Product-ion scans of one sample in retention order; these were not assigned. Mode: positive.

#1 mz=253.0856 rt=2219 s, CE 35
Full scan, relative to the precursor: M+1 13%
strong (>30%): 151.1697
medium (5-30%): 129.0415 197.1981
weak (<5%): 131.0649 151.9697 165.2120 167.1494 169.1094 171.0922 183.0843 190.9424 198.1382 235.1708 236.2794 239.1608

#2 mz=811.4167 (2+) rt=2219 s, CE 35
strong (>30%): 736.6517
medium (5-30%): 666.1073 679.9203 680.5327 722.6673 737.4685 788.1547 789.0326 793.1301 793.8536 1065.5133 1066.5513 1164.5371 1165.5437 1221.6234 1222.7197
weak (<5%): 308.1708 439.1859 456.3403 538.2614 555.2559 626.3666 657.8403 666.9855 671.8052 681.4764 723.4902 727.7485 794.6006 801.6094 802.5328 994.4636 995.6492 1067.4626 1136.6696 1166.6000

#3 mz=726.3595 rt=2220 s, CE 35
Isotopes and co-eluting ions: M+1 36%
strong (>30%): 596.3913 609.2940 627.4930 685.1658 708.2831
medium (5-30%): 279.2698 317.9638 333.0595 342.2387 421.2878 445.0198 452.3992 473.9977 515.3088 523.2702 553.5717 556.6285 592.7135 595.4830 607.4614 613.1600 614.3254 628.4648 658.3018 667.7877 711.0087
weak (<5%): 371.2643 372.3038 432.2963 469.4512 545.4647 581.1518 599.6310 646.7919 693.4653 707.0343

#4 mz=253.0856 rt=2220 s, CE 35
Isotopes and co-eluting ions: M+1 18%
strong (>30%): 151.0996
medium (5-30%): 152.1426 197.1729 225.0757 238.0865
weak (<5%): 129.1271 147.1660 166.1283 167.1203 185.2279 191.1523 207.0988 211.2512 236.1532 239.2278

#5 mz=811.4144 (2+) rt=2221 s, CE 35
strong (>30%): 680.0677 736.3102 737.0239
medium (5-30%): 666.1832 681.0775 722.6582 727.8499 788.1590 788.9269 793.1661 793.8848 801.9072 994.4973 1065.4838 1066.4493 1164.5081 1165.5757 1166.5305 1221.4956 1222.6041
weak (<5%): 308.3177 439.2140 456.1191 538.2452 555.2689 611.6601 626.3371 667.4754 723.5323 728.9290 737.9180 780.5556 794.6506 995.4192 1223.6003 1358.5770

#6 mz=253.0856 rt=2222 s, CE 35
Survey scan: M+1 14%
strong (>30%): 151.0547
medium (5-30%): 129.0770 152.0895 225.1623 238.0625 239.2365
weak (<5%): 123.1530 156.2059 177.1078 179.1024 184.9476 186.1452 207.1758 211.0242 235.2217

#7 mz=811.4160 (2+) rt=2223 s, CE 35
strong (>30%): 680.1326 736.3235 737.0178
medium (5-30%): 665.8305 666.5128 681.0131 722.3613 723.1591 728.0659 788.1708 789.0447 793.1896 793.9142 801.7411 994.3653 1065.4573 1066.4896 1164.4972 1165.4832 1166.5157 1221.5510 1222.5962
weak (<5%): 308.1640 421.1584 439.1679 456.2133 538.2130 555.3292 626.4803 657.6231 714.0167 780.5263 802.5079 995.4050 1067.4812 1359.7728

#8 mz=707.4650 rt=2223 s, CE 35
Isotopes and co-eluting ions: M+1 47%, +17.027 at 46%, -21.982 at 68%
strong (>30%): 595.4694
weak (<5%): 419.3445 459.4247 485.3126 521.3242 539.5057 559.6462 577.4193 609.4622 613.5355 689.4829

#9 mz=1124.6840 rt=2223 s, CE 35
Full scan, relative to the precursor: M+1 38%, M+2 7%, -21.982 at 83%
strong (>30%): 1065.7043 1066.6158
medium (5-30%): 994.5901 995.6082 1105.6379 1106.6154
weak (<5%): 863.4479 864.4285 898.6194 899.5486 911.5978 1037.6865 1038.6204 1061.6257 1062.8114 1067.5962 1095.6116 1096.7153

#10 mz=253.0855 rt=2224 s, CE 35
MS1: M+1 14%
strong (>30%): 151.1260
medium (5-30%): 129.0043 152.1326 224.9387 238.1126
weak (<5%): 103.0944 157.1843 179.1896 182.9035 185.0998 186.2212 197.0669 211.0381 235.0568 239.2703 251.1998

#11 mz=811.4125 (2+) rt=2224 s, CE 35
strong (>30%): 680.4866 736.6201
medium (5-30%): 666.0193 679.8024 722.4634 723.1638 737.4865 788.1907 793.8475 1065.5072 1164.5933 1165.5558 1221.6215 1222.6101
weak (<5%): 308.1671 421.1971 439.2003 456.2563 538.2849 666.8757 681.4523 714.0685 727.8646 728.6501 780.5538 788.8771 793.1319 794.5078 801.8431 994.4697 995.3967 1066.4905 1067.4911 1166.5920 1358.5936 1359.7333

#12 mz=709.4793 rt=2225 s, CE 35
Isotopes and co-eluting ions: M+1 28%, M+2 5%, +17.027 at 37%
strong (>30%): 597.5220
weak (<5%): 523.6385 611.4418 691.4108

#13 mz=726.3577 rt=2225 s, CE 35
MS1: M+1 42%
strong (>30%): 333.1019 595.4610 596.5388 613.6476 614.5229 627.3596 708.2298
medium (5-30%): 263.0314 278.8136 317.1376 329.1520 334.2290 339.3648 371.2644 384.9813 430.0546 453.2835 584.4622 628.5826 680.0773 685.5584 689.5886 699.3423
weak (<5%): 237.2471 399.9147 416.1354 465.2033 479.1839 572.3193 640.6060 655.3058 658.7012 698.1862

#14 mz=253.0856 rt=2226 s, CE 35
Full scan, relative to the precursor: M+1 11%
strong (>30%): 151.1357
medium (5-30%): 167.1548 182.1000 238.0866
weak (<5%): 102.9349 115.1050 140.9763 144.9550 157.0596 178.0990 185.2315 197.1292 225.1572 225.9803 234.9744 239.2306

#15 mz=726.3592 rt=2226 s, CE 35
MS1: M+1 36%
strong (>30%): 596.5237 613.4882 627.2337 628.1639 707.6541 708.2834
medium (5-30%): 281.0253 292.2552 305.3448 315.3162 331.1211 332.9836 341.2102 359.3514 371.2258 415.4078 427.1992 458.2322 468.0735 469.7603 569.7835 595.5576 600.4529 609.2265 614.4339 631.9905 646.3760 657.4600 661.2888 674.9897 680.4228 681.3036 685.1995 690.9260
weak (<5%): 487.1405 662.1030

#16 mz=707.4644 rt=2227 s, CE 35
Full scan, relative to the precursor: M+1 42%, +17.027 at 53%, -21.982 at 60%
strong (>30%): 595.4122
weak (<5%): 317.1110 359.2196 423.3558 503.5153 521.6070 539.3641 577.5330 609.3317 613.5544 675.5428 689.4255

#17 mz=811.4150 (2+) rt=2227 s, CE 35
strong (>30%): 680.1142 736.6528
medium (5-30%): 666.1766 681.0646 722.7188 737.4264 788.1559 788.8848 793.3591 794.0753 802.1655 1065.4966 1066.5181 1164.5752 1165.5396 1221.5166 1222.5444
weak (<5%): 308.1335 439.1086 456.1772 538.3304 626.3397 667.5308 671.4564 714.5395 723.3981 727.7151 728.6599 780.3666 789.5081 994.4785 995.4155 1067.4407 1166.5228 1223.5231 1359.5455

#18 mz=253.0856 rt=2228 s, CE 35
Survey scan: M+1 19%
strong (>30%): 151.0899
medium (5-30%): 129.1476 185.0183 238.1692 239.2502
weak (<5%): 152.0018 155.1492 164.9477 169.1460 197.2275 211.9296 225.1805

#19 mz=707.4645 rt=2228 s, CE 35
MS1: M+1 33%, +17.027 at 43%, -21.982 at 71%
strong (>30%): 595.4694
medium (5-30%): 613.5852
weak (<5%): 317.2477 325.1426 503.4216 521.5644 539.5028 558.8379 573.4637 577.2463 609.3775 689.3200

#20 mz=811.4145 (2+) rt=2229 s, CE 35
strong (>30%): 680.1354 736.6601
medium (5-30%): 666.2035 680.9442 722.7106 723.4504 737.4401 788.2610 793.5422 801.7617 1164.5098 1165.5574 1221.5565 1222.5603
weak (<5%): 308.2416 421.2115 439.0479 456.1754 538.2604 667.0038 671.2031 671.9219 714.0823 727.7608 728.5390 788.8800 794.6104 802.5594 994.4125 995.4749 1065.5441 1066.5306 1067.6180 1137.7910 1166.5898 1223.5808

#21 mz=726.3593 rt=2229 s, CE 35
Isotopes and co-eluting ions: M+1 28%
strong (>30%): 371.3210 465.0390 501.1977 596.2782 609.8179 613.3732 627.3835 683.0150 685.1979 708.3237
medium (5-30%): 334.2999 445.1840 499.5579 541.4185 597.5549 608.8632 620.6490 628.6870 639.3724 640.4998 710.5389

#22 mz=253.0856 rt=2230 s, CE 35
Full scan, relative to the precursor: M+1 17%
strong (>30%): 151.1431
medium (5-30%): 129.0494 152.1409 179.2303 197.1604 238.2061
weak (<5%): 91.0977 123.1568 166.2141 194.0681 235.2352 236.1946 239.1424 251.1561

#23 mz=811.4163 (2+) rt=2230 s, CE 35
strong (>30%): 680.4960 736.3332 736.9804
medium (5-30%): 665.8871 666.5199 679.8393 722.6913 723.4329 788.2086 789.0231 793.5999 1065.5627 1066.5590 1164.4779 1165.5430 1166.5465 1222.5770
weak (<5%): 308.2922 439.2851 456.0067 555.2499 671.3575 672.1343 681.4208 727.6876 728.3336 738.1564 780.0013 792.6409 794.5123 801.8922 994.4055 995.4704 1221.5228 1223.6134 1359.6115

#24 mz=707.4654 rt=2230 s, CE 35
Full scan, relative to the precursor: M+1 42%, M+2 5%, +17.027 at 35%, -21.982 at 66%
strong (>30%): 595.4321
medium (5-30%): 613.6855
weak (<5%): 317.3755 521.5051 559.4592 577.4887 609.5029 689.3697

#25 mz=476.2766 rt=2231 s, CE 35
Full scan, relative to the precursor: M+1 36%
strong (>30%): 335.2845 458.1234
medium (5-30%): 415.1736
weak (<5%): 243.2688 261.2476 304.2816 317.3565 433.1762

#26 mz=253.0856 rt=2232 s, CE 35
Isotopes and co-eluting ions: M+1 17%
strong (>30%): 151.1163
medium (5-30%): 129.1008 152.1586 167.1384 238.0343
weak (<5%): 86.1126 154.1371 169.1694 179.2085 182.0470 221.1769 224.9739 239.1738

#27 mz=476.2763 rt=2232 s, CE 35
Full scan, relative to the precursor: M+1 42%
strong (>30%): 335.2180 458.1514
medium (5-30%): 261.2245 415.1635
weak (<5%): 243.2032 304.3032 317.3188 433.0386 458.9411

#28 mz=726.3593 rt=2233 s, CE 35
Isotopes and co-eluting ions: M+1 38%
strong (>30%): 596.4695 613.3151 627.5787 685.5416 707.3089 708.3596
medium (5-30%): 229.0264 268.8171 315.2626 319.3208 333.1005 334.1998 403.1349 444.7341 445.8599 457.8991 464.3545 469.1867 487.0859 504.5768 506.4604 514.3735 545.5536 547.8998 571.9860 583.4941 595.5055 597.4886 601.0634 609.5032 614.3416 626.9761 628.5412 631.6182 644.8346 689.3411

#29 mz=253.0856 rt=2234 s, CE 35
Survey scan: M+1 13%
strong (>30%): 151.1172
medium (5-30%): 152.1136 225.1637 238.1061 239.2337
weak (<5%): 109.1215 122.9824 155.1875 166.0095 167.0921 179.1602 196.9779 235.1000

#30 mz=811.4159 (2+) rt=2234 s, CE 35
strong (>30%): 680.1640 736.2412 737.0108
medium (5-30%): 665.8053 666.5997 680.9713 723.0350 728.1816 788.1688 789.0727 793.6790 801.9557 1065.5280 1066.5039 1164.4723 1165.5665 1221.5552 1222.5337
weak (<5%): 308.3311 396.2256 439.2783 456.2496 538.2298 555.4702 609.2672 671.2031 671.9206 722.2938 727.4529 737.9048 794.6211 802.6050 994.5128 995.5167 1166.5963 1223.3906

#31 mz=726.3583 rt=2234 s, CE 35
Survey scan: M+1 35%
strong (>30%): 596.3887 613.4025 627.4871 628.6143 685.2065 707.3549 708.3345
medium (5-30%): 206.1963 242.9824 317.3264 333.1844 353.2998 371.3434 398.0178 403.0892 468.8939 487.4574 509.3246 524.2001 564.4726 609.2261 612.3478 631.4182 652.4656 680.3508 686.4409 693.4081 699.6600
weak (<5%): 279.0703 347.4122 445.2889 610.6617 614.1656 655.4277 676.4165 709.1481

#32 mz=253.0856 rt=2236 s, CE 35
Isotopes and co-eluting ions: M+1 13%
strong (>30%): 151.1440
medium (5-30%): 197.1983 225.1587 238.1785
weak (<5%): 102.9537 125.1637 129.1381 147.0969 155.0320 169.1621 181.2054 185.1875 234.9835 239.0420

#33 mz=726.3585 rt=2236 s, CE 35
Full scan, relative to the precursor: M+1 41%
strong (>30%): 333.3193 596.5101 613.3126 614.3668 627.3803 707.3787 708.1760
medium (5-30%): 240.2434 273.3191 334.4147 342.3526 344.3282 425.3422 428.4669 469.2476 485.4037 486.4507 507.5205 521.9587 533.4594 556.2352 609.4221 611.7853 628.3301 638.5383 662.6378 664.2407 667.0601 679.0660
weak (<5%): 306.0686 317.2850 464.4896 543.5957 645.5054 694.1230 695.5488

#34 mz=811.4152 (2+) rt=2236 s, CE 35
strong (>30%): 680.1278 736.6922
medium (5-30%): 666.4656 680.9593 722.7905 737.4916 788.1735 788.8542 793.8790 1066.4500 1164.5989 1165.5281 1166.5861 1221.6472
weak (<5%): 308.2162 421.2699 439.3492 456.2369 498.2756 538.1367 555.2137 665.8498 671.3374 682.2886 723.7038 727.7783 728.4536 780.4041 793.2053 801.7690 994.4412 995.4980 1065.4797 1067.3986 1222.5905 1223.5211

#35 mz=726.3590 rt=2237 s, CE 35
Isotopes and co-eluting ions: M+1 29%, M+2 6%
strong (>30%): 596.6050 627.5010 708.2669
medium (5-30%): 251.9758 308.2727 309.3227 331.2452 332.4056 333.2255 339.2595 351.3785 409.0147 445.1921 458.3448 467.9774 469.7709 487.7225 514.1375 537.1050 566.2095 582.7274 584.4242 586.6120 609.3788 610.5544 613.3837 628.4614 645.4516 655.5526 671.9837 681.5754 685.2331 716.9180
weak (<5%): 443.3134 538.2252 668.7333

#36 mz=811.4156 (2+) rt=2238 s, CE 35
strong (>30%): 680.0611 736.5715
medium (5-30%): 666.1115 680.9971 722.6498 737.4600 788.0994 793.2077 1065.4751 1164.5485 1165.5527 1221.4584 1222.4854
weak (<5%): 308.2484 364.3419 421.2698 439.3405 456.2731 555.1750 626.3366 667.0139 671.6993 683.1005 714.2995 723.4442 727.7253 728.5110 788.9175 794.0244 801.7429 994.4685 995.4832 1066.4607 1166.5107 1223.6188 1358.6525

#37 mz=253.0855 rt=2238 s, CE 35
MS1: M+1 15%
strong (>30%): 150.9933
medium (5-30%): 129.1164 167.0619 169.2008 197.2456 225.0967 238.2729 251.2698
weak (<5%): 103.0636 107.1063 121.0124 145.1432 149.1763 151.9420 178.9677 183.1847 184.9912 212.0382 233.0753 234.7726 239.1736

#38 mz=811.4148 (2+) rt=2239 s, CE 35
strong (>30%): 680.1024 736.6071
medium (5-30%): 666.0565 680.9549 722.7318 737.4426 788.1425 789.1224 793.5687 801.6772 1065.5469 1164.4890 1165.5096 1221.6193
weak (<5%): 308.2088 439.3017 456.3187 538.3955 555.3083 626.4188 667.0096 671.4550 723.4671 727.6837 728.5253 780.2937 792.8302 794.3675 994.4597 995.5005 1066.5281 1067.6440 1166.5667 1222.6115 1223.7284 1358.6749

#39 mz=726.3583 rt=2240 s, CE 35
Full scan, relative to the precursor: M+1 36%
strong (>30%): 596.4286 613.3060 614.3135 627.5572 628.5831 685.2172 708.0152 708.7650
medium (5-30%): 311.2348 313.1466 315.1477 333.2635 358.2733 385.4418 390.3264 421.2385 432.3061 458.4490 461.1728 465.7418 469.5006 573.2392 597.1342 630.2579 632.4559 640.8486 646.0317 666.2491 667.0777 682.3776
weak (<5%): 342.4158 570.4203 604.7326 609.3794 622.4143 631.4326

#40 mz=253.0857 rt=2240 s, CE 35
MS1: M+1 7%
strong (>30%): 151.0546
medium (5-30%): 129.1396 152.1659 179.2263 225.2469 237.9681 239.0468
weak (<5%): 103.0704 107.0721 155.1927 169.1177 180.2144 198.2385 207.1043 226.2122 235.2931

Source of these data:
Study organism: Brassica oleracea var. capitata
Acquired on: LTQ-FT (Thermo Fisher Scientific)
Run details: organism: Brassica oleracea var. capitata; tissue: leaf; cultivar: Kinkei201gou
Title: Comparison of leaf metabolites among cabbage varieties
